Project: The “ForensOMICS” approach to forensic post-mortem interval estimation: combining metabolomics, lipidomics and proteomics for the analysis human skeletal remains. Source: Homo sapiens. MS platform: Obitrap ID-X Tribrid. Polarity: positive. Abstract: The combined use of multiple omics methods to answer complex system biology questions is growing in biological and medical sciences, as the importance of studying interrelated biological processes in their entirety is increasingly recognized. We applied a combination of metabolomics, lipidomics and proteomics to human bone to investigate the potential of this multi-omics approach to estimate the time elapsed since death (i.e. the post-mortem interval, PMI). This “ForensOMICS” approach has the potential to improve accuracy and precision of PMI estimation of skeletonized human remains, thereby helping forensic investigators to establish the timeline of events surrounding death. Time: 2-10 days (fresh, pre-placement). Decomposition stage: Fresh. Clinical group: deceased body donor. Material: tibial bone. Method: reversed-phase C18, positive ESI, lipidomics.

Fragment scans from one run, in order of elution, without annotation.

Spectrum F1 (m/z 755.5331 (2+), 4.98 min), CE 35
128.841: 6
130.812: 7
133.086: 62
133.377: 7
161.684: 7
170.993: 8
173.453: 16
173.462: 100
177.112: 31
207.772: 7
214.413: 9
221.140: 11
551.453: 10
912.522: 10
1015.700: 9
1097.800: 12
1192.718: 10
1222.584: 10

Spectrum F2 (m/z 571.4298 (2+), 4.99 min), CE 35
115.087: 6
117.091: 8
123.611: 7
133.086: 69
135.371: 8
144.921: 6
164.070: 9
165.224: 9
173.452: 14
173.461: 100
173.675: 8
177.112: 33
184.437: 9
197.370: 10
213.503: 9
213.515: 8
221.138: 11
267.457: 9
276.955: 12
309.191: 10
398.061: 10
554.434: 11

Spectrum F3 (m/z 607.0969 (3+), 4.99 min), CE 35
147.256: 16
173.455: 92
173.464: 100
177.113: 88
221.138: 29
229.651: 21
251.624: 21
261.822: 23
279.173: 20
330.490: 19
341.342: 19
349.888: 22
589.483: 48
1813.706: 24

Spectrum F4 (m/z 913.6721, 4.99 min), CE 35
94.082: 43
108.123: 52
130.881: 73
133.086: 87
138.131: 66
240.270: 100
370.140: 97
696.089: 96

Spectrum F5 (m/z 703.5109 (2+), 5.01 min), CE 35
133.086: 100
173.454: 28
173.463: 61
175.097: 8
177.112: 51
199.126: 11
221.139: 26
229.653: 8
309.191: 12
341.343: 20
353.218: 8
385.369: 15
415.650: 9
686.511: 10
695.499: 10
784.492: 8
916.562: 13
1037.775: 8
1124.823: 11
1125.815: 10
1168.846: 9
1212.883: 11

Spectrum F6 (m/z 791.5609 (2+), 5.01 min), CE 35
133.086: 67
153.992: 6
168.269: 7
171.783: 7
173.459: 100
177.112: 28
213.335: 7
219.088: 9
219.988: 7
221.139: 17
286.047: 9
472.998: 8
475.471: 9
515.755: 9
645.881: 9
794.458: 11
820.263: 8
870.113: 10

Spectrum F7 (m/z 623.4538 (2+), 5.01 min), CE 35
117.091: 10
129.010: 6
133.086: 75
152.480: 6
162.650: 8
168.613: 7
173.461: 100
177.112: 43
199.126: 14
206.582: 7
221.139: 25
221.641: 12
252.810: 8
280.436: 8
311.259: 8
313.310: 15
353.219: 12
357.339: 9
522.572: 11
614.943: 9
693.509: 10
740.464: 10

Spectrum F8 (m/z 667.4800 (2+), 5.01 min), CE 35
133.086: 100
147.341: 10
147.351: 24
147.362: 26
147.371: 12
173.457: 50
173.466: 12
177.112: 52
221.139: 27
357.338: 12
600.922: 9
658.968: 12
659.468: 13
828.514: 10
960.592: 15
964.723: 10
1008.734: 9
1022.006: 9
1090.564: 11
1096.799: 11
1123.930: 10
1276.374: 9

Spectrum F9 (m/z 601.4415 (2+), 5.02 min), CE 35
117.091: 11
131.071: 7
133.086: 100
134.090: 11
173.456: 53
173.465: 26
175.096: 8
177.113: 49
178.116: 12
199.126: 13
221.139: 21
221.640: 9
265.166: 9
269.286: 7
283.176: 10
309.189: 8
465.361: 7
593.427: 8
679.412: 7
767.465: 7
812.495: 10
1009.742: 8

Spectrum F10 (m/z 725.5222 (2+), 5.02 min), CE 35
133.086: 100
173.454: 52
173.464: 65
175.097: 16
177.112: 66
199.126: 19
207.639: 12
217.907: 11
221.138: 30
265.166: 15
294.897: 10
309.191: 14
334.667: 10
341.343: 33
385.370: 12
397.244: 16
717.511: 18
725.522: 21
828.518: 12
916.570: 12
1004.617: 10
1257.899: 12

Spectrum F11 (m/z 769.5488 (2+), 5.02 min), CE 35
131.070: 18
133.086: 100
173.458: 71
173.467: 13
175.097: 8
177.113: 44
199.126: 9
221.139: 25
225.090: 8
309.192: 9
341.342: 17
353.219: 9
385.370: 15
761.031: 9
761.539: 11
769.548: 32
943.565: 8
960.592: 10
1169.846: 8
1256.899: 8
1300.931: 10
1403.562: 9

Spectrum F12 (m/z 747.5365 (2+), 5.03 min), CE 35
131.070: 10
133.086: 100
173.458: 79
175.097: 7
177.112: 40
199.126: 11
221.139: 31
229.652: 7
265.164: 7
283.175: 7
341.343: 18
353.218: 9
385.370: 13
397.244: 7
739.022: 6
739.523: 6
747.541: 29
872.543: 7
960.602: 6
1092.683: 6
1212.870: 7
1301.935: 6

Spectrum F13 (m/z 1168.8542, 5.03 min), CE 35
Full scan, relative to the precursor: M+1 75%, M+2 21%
112.123: 17
124.858: 19
126.960: 18
133.086: 100
135.159: 19
135.966: 22
177.112: 65
222.869: 25
232.235: 24
251.139: 25
276.151: 27
1027.604: 30
1069.678: 34
1152.818: 30

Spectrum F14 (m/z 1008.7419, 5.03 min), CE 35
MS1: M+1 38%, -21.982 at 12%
104.015: 42
110.845: 38
111.088: 37
116.062: 47
120.080: 43
133.086: 100
169.803: 63
176.228: 71
180.013: 70
188.238: 67
328.723: 77
344.692: 76
386.288: 66
422.307: 86
517.740: 71
701.824: 80
992.711: 77

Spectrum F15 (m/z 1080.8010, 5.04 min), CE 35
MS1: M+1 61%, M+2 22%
131.160: 21
133.086: 100
137.043: 21
153.016: 25
157.059: 28
190.894: 27
193.144: 27
204.234: 29
234.971: 25
254.011: 30
437.327: 37
492.337: 32

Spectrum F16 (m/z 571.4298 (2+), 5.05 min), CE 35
117.091: 10
118.721: 7
133.086: 99
137.428: 7
152.575: 7
173.459: 100
177.112: 53
179.182: 7
192.613: 8
216.759: 10
221.139: 22
223.625: 7
253.175: 7
284.799: 11
341.345: 9
372.231: 16
428.261: 11
554.433: 20
679.410: 11
783.920: 10
946.311: 10
1130.779: 12

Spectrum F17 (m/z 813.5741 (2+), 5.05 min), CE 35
147.989: 8
155.843: 8
173.456: 100
173.466: 42
177.112: 44
177.879: 9
182.092: 11
182.965: 10
186.922: 12
199.126: 12
215.379: 10
221.139: 22
241.923: 10
243.152: 14
265.167: 13
336.186: 13
353.218: 14
813.581: 76
893.853: 14
971.883: 13
1041.798: 14
1344.941: 12

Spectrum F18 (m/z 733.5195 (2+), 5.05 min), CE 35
131.071: 10
133.086: 100
172.777: 9
173.452: 15
173.462: 75
177.112: 66
199.125: 16
207.639: 8
221.139: 33
283.175: 9
313.310: 16
353.219: 21
357.337: 14
537.803: 9
716.528: 10
725.510: 14
822.525: 10
1004.622: 14
1160.711: 9
1185.849: 13
1229.886: 10
1347.382: 9

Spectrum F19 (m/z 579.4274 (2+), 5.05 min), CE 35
117.091: 20
124.080: 9
133.086: 100
173.453: 24
173.462: 97
177.112: 58
199.126: 24
221.139: 34
243.152: 9
290.938: 10
313.312: 15
473.995: 9
561.031: 10
635.385: 16
696.431: 9
723.438: 10
740.464: 15
784.493: 11
811.483: 11
828.520: 10
876.659: 16
920.691: 13

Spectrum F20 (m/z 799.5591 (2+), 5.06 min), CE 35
133.086: 63
147.337: 7
147.348: 8
147.357: 20
147.367: 10
147.376: 8
173.459: 46
175.096: 11
177.112: 25
184.074: 28
199.125: 7
221.138: 18
229.653: 11
271.178: 7
313.310: 13
484.508: 7
584.323: 8
616.502: 8
711.485: 11
799.568: 100
888.981: 7
1517.151: 9

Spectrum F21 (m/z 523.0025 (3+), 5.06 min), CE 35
133.086: 100
134.908: 13
141.005: 13
152.748: 16
153.296: 13
157.594: 14
173.455: 77
173.464: 80
177.112: 58
210.277: 17
216.751: 15
221.138: 22
271.307: 15
291.080: 18
295.365: 17
308.765: 15
358.513: 17
366.165: 17
416.196: 17
679.406: 18
834.353: 18

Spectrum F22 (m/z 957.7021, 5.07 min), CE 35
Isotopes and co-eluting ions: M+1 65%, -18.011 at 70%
107.009: 37
112.901: 42
126.859: 48
128.134: 50
205.991: 59
244.030: 59
369.733: 71
408.377: 61
440.420: 71
608.359: 79
631.573: 68
645.471: 100

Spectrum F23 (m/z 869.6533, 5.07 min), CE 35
99.940: 18
122.066: 20
132.028: 24
133.086: 25
143.907: 26
217.100: 26
236.136: 26
239.759: 25
278.876: 33
295.091: 34
428.061: 33
464.839: 30
499.279: 29
661.670: 36
701.006: 35
869.640: 100

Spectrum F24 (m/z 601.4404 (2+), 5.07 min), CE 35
117.091: 10
133.086: 100
134.089: 16
151.628: 6
173.454: 20
173.463: 64
177.112: 56
178.117: 6
191.321: 6
196.375: 6
199.125: 10
218.581: 7
221.139: 16
223.949: 7
239.848: 7
260.415: 9
313.310: 10
346.430: 8
359.466: 8
481.411: 9
784.490: 9
1010.743: 10

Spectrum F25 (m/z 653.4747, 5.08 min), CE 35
89.060: 6
123.846: 2
133.086: 5
231.247: 2
259.170: 3
317.208: 7
320.286: 2
368.392: 2
428.763: 3
492.945: 3
500.470: 3
590.485: 4
653.477: 100

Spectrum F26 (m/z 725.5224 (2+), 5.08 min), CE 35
133.086: 100
161.118: 9
173.460: 73
175.097: 13
177.112: 63
199.125: 11
221.139: 34
229.652: 12
265.165: 16
283.175: 12
341.343: 19
353.218: 14
385.369: 11
397.246: 10
717.510: 10
725.522: 14
828.511: 9
855.519: 11
872.550: 11
916.565: 9
1169.852: 13
1213.886: 9

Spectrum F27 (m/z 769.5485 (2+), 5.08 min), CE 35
131.070: 9
133.086: 100
173.456: 44
173.466: 17
177.112: 41
199.126: 10
221.139: 29
229.652: 9
243.152: 8
251.664: 10
283.176: 8
309.192: 12
341.342: 8
353.218: 10
385.368: 11
397.245: 10
769.551: 29
1092.677: 8
1125.827: 7
1168.857: 8
1212.878: 9
1345.953: 8

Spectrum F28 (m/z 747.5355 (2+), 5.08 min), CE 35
131.070: 9
133.086: 88
134.090: 13
135.102: 8
173.456: 100
173.466: 42
177.112: 42
178.116: 9
184.074: 8
221.139: 24
222.141: 10
229.651: 11
242.670: 8
249.842: 9
281.479: 9
334.282: 10
353.219: 10
620.025: 9
675.268: 10
749.039: 11
749.542: 28
824.808: 9

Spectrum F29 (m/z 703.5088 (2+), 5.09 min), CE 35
132.665: 8
133.086: 48
151.206: 7
152.385: 8
165.255: 8
170.951: 8
173.457: 100
173.466: 17
177.113: 19
206.252: 9
221.139: 12
309.191: 10
330.235: 9
388.956: 10
399.504: 10
424.269: 10
568.457: 10
682.880: 10
694.698: 10
859.750: 11
882.813: 14
1122.395: 12

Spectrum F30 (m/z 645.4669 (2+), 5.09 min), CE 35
133.086: 64
134.665: 7
134.821: 10
138.112: 8
146.480: 10
151.321: 8
169.019: 11
173.456: 100
173.465: 35
177.112: 29
213.789: 10
219.243: 10
221.139: 22
259.729: 10
286.760: 11
307.926: 12
357.196: 12
456.814: 12
506.473: 12
676.726: 12
828.511: 18
1248.815: 13

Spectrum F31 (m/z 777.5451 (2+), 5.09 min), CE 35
133.086: 48
173.454: 16
173.463: 59
175.097: 9
177.113: 26
184.074: 100
185.077: 16
199.126: 9
204.572: 7
221.138: 14
259.110: 7
265.165: 8
274.782: 7
274.818: 7
309.192: 8
313.311: 11
353.217: 10
544.743: 7
578.260: 7
746.464: 7
1206.595: 7
1457.622: 8

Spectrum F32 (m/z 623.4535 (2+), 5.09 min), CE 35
133.086: 88
153.426: 16
173.455: 99
173.465: 100
177.112: 45
219.497: 16
221.139: 28
264.386: 16
283.176: 20
283.985: 16
309.190: 19
320.830: 20
321.276: 17
354.377: 16
359.585: 17
392.772: 16
453.126: 19
494.018: 19
533.630: 24
589.483: 28
614.944: 21
872.545: 23

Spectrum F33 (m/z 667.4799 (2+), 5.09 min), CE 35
133.086: 100
147.341: 21
147.351: 24
147.360: 53
147.371: 26
173.453: 23
173.463: 89
177.113: 40
186.177: 17
191.214: 15
293.631: 16
327.267: 16
344.266: 16
386.040: 17
393.939: 19
486.347: 16
489.609: 19
504.658: 16
791.769: 16
1030.047: 16
1178.184: 17
1315.361: 20

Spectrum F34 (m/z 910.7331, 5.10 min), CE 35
95.085: 28
97.992: 28
119.939: 31
123.159: 34
132.129: 36
133.086: 100
146.832: 32
157.179: 43
177.113: 78
191.170: 41
204.162: 39
456.873: 44
535.437: 62
548.255: 43
637.838: 46

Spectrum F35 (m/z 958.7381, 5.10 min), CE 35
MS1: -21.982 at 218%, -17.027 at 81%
99.096: 40
115.932: 43
133.086: 61
149.046: 56
168.946: 53
206.256: 66
285.103: 65
293.212: 100
422.895: 78
483.452: 84
501.577: 75
514.416: 65
525.213: 79
582.193: 83
702.468: 80
785.453: 85
789.822: 83
798.290: 84
870.627: 86

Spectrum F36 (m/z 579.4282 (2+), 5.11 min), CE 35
117.091: 11
133.086: 100
173.454: 16
173.463: 36
177.112: 54
199.126: 10
221.139: 26
243.151: 8
243.654: 7
265.165: 9
283.176: 9
309.191: 11
313.311: 16
353.218: 11
357.336: 7
397.246: 9
450.278: 8
635.387: 9
723.440: 10
767.472: 8
828.519: 8
1008.738: 7

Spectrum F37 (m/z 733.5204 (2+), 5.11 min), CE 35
131.070: 9
133.086: 100
173.458: 53
173.467: 10
177.112: 53
178.116: 12
221.138: 36
221.640: 7
229.652: 10
283.176: 7
309.191: 10
313.310: 9
357.337: 10
549.337: 8
725.504: 9
726.007: 7
961.598: 13
1053.770: 9
1097.795: 8
1141.829: 8
1185.842: 7
1317.928: 10

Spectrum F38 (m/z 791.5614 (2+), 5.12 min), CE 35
133.086: 62
134.609: 9
141.580: 10
142.082: 8
173.455: 100
173.465: 58
177.113: 35
203.993: 10
221.139: 36
244.134: 13
257.840: 11
278.028: 10
309.192: 13
316.066: 11
342.346: 11
388.313: 11
390.948: 11
661.135: 16
774.573: 15
1301.925: 16
1576.873: 12

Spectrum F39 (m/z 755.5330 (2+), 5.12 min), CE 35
128.846: 5
131.774: 6
133.086: 45
140.130: 6
153.784: 6
154.321: 7
173.457: 100
173.467: 16
173.646: 7
177.112: 22
190.967: 7
191.785: 7
221.139: 11
265.399: 8
287.423: 8
367.495: 8
374.051: 9
941.563: 8
1032.928: 8
1056.939: 9
1414.578: 9
1462.100: 9

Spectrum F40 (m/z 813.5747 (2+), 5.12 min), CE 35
147.633: 8
169.215: 8
173.453: 17
173.462: 100
174.226: 8
177.112: 16
185.128: 9
187.387: 9
196.543: 9
218.606: 13
220.066: 10
221.138: 12
258.856: 10
352.162: 11
352.749: 10
449.028: 10
556.104: 11
663.152: 11
813.580: 17
847.445: 13

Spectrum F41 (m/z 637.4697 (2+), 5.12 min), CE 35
114.970: 7
118.400: 6
127.181: 7
133.086: 33
140.629: 7
161.845: 9
173.458: 100
177.112: 14
182.176: 8
195.126: 8
197.885: 9
212.061: 8
287.293: 10
303.986: 9
511.891: 11
605.234: 10
1236.310: 11

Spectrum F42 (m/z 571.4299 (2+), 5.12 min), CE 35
133.086: 93
147.346: 19
147.358: 44
147.367: 27
147.377: 14
173.458: 100
175.096: 16
177.112: 53
199.628: 14
211.592: 14
217.858: 14
221.139: 36
306.928: 15
312.612: 16
335.425: 15
371.227: 17
403.317: 13
567.615: 13
712.164: 14
916.607: 14
981.422: 16
983.087: 16

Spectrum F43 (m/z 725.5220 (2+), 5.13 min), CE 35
131.071: 12
133.086: 100
173.454: 34
173.463: 67
175.097: 12
177.112: 54
199.125: 21
221.139: 30
243.151: 15
265.165: 11
291.822: 10
297.315: 10
341.342: 16
397.191: 9
872.541: 9
960.600: 9
1125.824: 10
1168.853: 14
1169.854: 12
1184.579: 9
1212.878: 10
1213.874: 9

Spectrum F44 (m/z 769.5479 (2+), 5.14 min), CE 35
133.086: 100
161.117: 6
173.455: 27
173.464: 29
177.112: 54
199.126: 12
221.139: 32
265.165: 10
309.191: 8
341.342: 24
385.370: 14
761.034: 10
761.538: 8
769.551: 31
1031.629: 7
1048.659: 7
1092.664: 9
1168.849: 11
1212.884: 14
1301.922: 7
1345.946: 7
1498.007: 7

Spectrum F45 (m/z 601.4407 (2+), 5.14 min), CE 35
117.091: 11
133.086: 100
134.089: 11
173.453: 10
173.462: 49
177.112: 39
178.116: 8
221.138: 18
221.640: 9
313.311: 7
322.902: 8
417.258: 8
459.288: 9
472.789: 12
566.977: 7
593.928: 10
604.790: 7
696.442: 9
697.442: 8
829.521: 7
852.481: 7
965.718: 12

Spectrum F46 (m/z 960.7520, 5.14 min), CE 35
107.989: 22
133.086: 46
136.970: 30
144.864: 30
157.082: 33
157.817: 31
176.796: 32
196.850: 31
198.047: 30
201.249: 44
267.893: 34
284.750: 42
293.211: 68
309.159: 37
311.812: 43
359.132: 40
603.463: 47
607.496: 44
629.477: 100
645.473: 61
907.702: 84

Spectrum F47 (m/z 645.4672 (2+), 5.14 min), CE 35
133.086: 9
173.455: 21
173.465: 18
433.295: 6
517.354: 29
545.384: 16
559.400: 16
629.478: 11
647.489: 100

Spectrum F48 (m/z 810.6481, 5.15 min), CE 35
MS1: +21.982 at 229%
89.060: 31
95.086: 79
97.101: 52
107.018: 38
109.101: 56
121.128: 51
125.096: 46
138.009: 49
151.148: 46
209.976: 54
227.129: 83
253.870: 55
261.268: 55
273.210: 52
278.052: 51
366.900: 56
495.367: 96
541.076: 57
573.489: 100
605.477: 63
640.251: 66
688.392: 56

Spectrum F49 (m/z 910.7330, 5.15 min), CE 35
96.869: 35
107.086: 55
108.988: 44
133.086: 100
138.841: 55
179.081: 54
183.888: 58
193.934: 61
206.828: 65
213.241: 60
222.283: 67
245.766: 62
270.067: 64
518.253: 67
614.574: 73
655.156: 79

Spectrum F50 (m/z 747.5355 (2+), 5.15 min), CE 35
127.876: 4
131.053: 5
131.070: 11
133.086: 100
134.089: 11
145.283: 5
159.502: 6
173.459: 81
177.112: 52
188.932: 7
199.126: 8
202.679: 7
221.138: 22
243.152: 12
297.578: 7
299.496: 6
341.341: 9
342.839: 6
353.218: 9
739.522: 8
954.440: 8

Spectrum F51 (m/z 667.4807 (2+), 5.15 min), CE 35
133.086: 100
155.099: 9
173.461: 60
175.097: 7
177.112: 58
199.126: 26
221.139: 20
229.652: 10
309.192: 8
313.311: 13
314.315: 7
353.217: 10
357.338: 11
658.969: 9
667.484: 10
784.491: 12
872.539: 9
873.543: 9
916.571: 8
1053.771: 8
1096.790: 11
1097.793: 8

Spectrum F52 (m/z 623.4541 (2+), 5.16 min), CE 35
117.091: 17
133.086: 100
173.453: 23
173.462: 96
177.112: 58
199.126: 15
221.139: 25
265.166: 9
273.679: 8
313.312: 9
353.217: 8
357.337: 16
589.485: 9
614.942: 13
615.444: 9
623.453: 12
696.441: 12
740.465: 8
784.489: 18
828.518: 13
1008.736: 11
1052.771: 9

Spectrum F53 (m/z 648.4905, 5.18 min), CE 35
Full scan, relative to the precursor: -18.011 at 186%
80.901: 16
89.060: 47
101.970: 21
121.957: 17
211.089: 21
262.209: 17
275.973: 20
277.217: 19
294.165: 18
306.348: 17
518.353: 27
546.385: 21
613.486: 58
630.480: 30
648.490: 100

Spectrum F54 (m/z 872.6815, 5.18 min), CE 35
97.101: 50
126.882: 58
133.086: 84
140.871: 82
156.138: 84
209.110: 79
303.247: 88
323.279: 79
339.932: 89
346.236: 92
375.401: 82
414.231: 93
520.437: 91
637.472: 100

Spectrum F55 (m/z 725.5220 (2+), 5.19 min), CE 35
133.086: 100
143.742: 5
144.959: 5
172.904: 6
173.456: 57
173.466: 27
177.112: 44
199.665: 6
220.230: 6
221.139: 16
222.800: 6
265.165: 7
331.084: 6
341.342: 8
385.370: 12
717.009: 9
717.517: 7
1093.688: 7
1124.828: 9
1213.880: 9
1248.655: 8
1332.943: 7

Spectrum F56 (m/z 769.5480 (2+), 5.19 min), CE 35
133.086: 61
173.457: 100
173.467: 14
175.097: 8
177.112: 31
199.125: 9
221.139: 16
328.093: 6
341.342: 8
353.217: 9
401.282: 6
547.272: 6
631.915: 6
761.038: 7
769.549: 18
823.199: 6
837.818: 6
961.593: 6
1004.629: 10
1168.848: 7
1212.872: 9
1308.625: 6

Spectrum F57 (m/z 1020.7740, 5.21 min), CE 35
107.991: 14
108.962: 13
112.068: 12
118.987: 15
133.086: 16
143.151: 17
146.905: 14
167.029: 19
183.133: 19
187.920: 18
207.016: 21
212.101: 17
288.855: 19
387.993: 19
392.353: 19
641.078: 19
1020.775: 100

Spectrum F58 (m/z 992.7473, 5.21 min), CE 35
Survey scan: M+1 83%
101.064: 23
128.848: 31
133.086: 100
164.930: 33
177.112: 32
237.986: 39
276.248: 36
480.428: 41
720.626: 37
976.716: 79

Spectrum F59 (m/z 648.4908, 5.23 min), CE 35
78.068: 18
89.060: 48
105.001: 29
107.026: 19
133.086: 28
345.210: 21
517.349: 22
545.382: 33
546.387: 59
603.427: 24
613.484: 30
618.090: 18
643.239: 22
648.485: 100

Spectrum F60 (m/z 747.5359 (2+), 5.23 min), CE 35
131.070: 9
133.086: 100
173.459: 44
177.112: 50
199.125: 10
221.139: 32
251.665: 6
265.165: 7
297.316: 6
309.191: 6
341.341: 12
353.216: 6
385.369: 10
397.245: 6
730.542: 6
739.526: 10
828.504: 6
943.572: 6
960.591: 6
1212.879: 7
1256.902: 7
1300.934: 6

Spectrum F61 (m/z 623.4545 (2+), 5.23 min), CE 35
117.091: 21
133.086: 100
134.089: 8
173.454: 14
173.464: 26
177.112: 57
199.125: 15
221.139: 40
221.640: 7
229.652: 10
283.176: 14
313.311: 17
353.218: 9
357.338: 10
502.816: 8
589.484: 21
696.441: 10
740.464: 9
767.464: 11
828.517: 7
965.719: 9
1008.748: 8

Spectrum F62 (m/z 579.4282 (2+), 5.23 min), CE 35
117.091: 13
133.086: 100
147.351: 9
147.362: 9
155.099: 7
173.457: 19
177.112: 50
199.126: 16
221.139: 29
221.641: 9
283.175: 9
313.311: 12
353.218: 7
450.276: 9
570.914: 8
635.383: 7
679.413: 8
696.440: 8
723.435: 7
767.465: 9
784.494: 7
964.711: 9

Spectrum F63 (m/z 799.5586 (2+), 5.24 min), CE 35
133.086: 49
134.089: 5
173.458: 70
175.097: 5
177.112: 22
184.074: 23
199.125: 6
221.139: 11
231.540: 5
265.166: 7
269.012: 5
313.311: 8
342.281: 7
432.654: 5
441.612: 5
477.416: 5
557.636: 6
627.462: 8
708.629: 5
711.481: 19
781.562: 8
799.569: 100
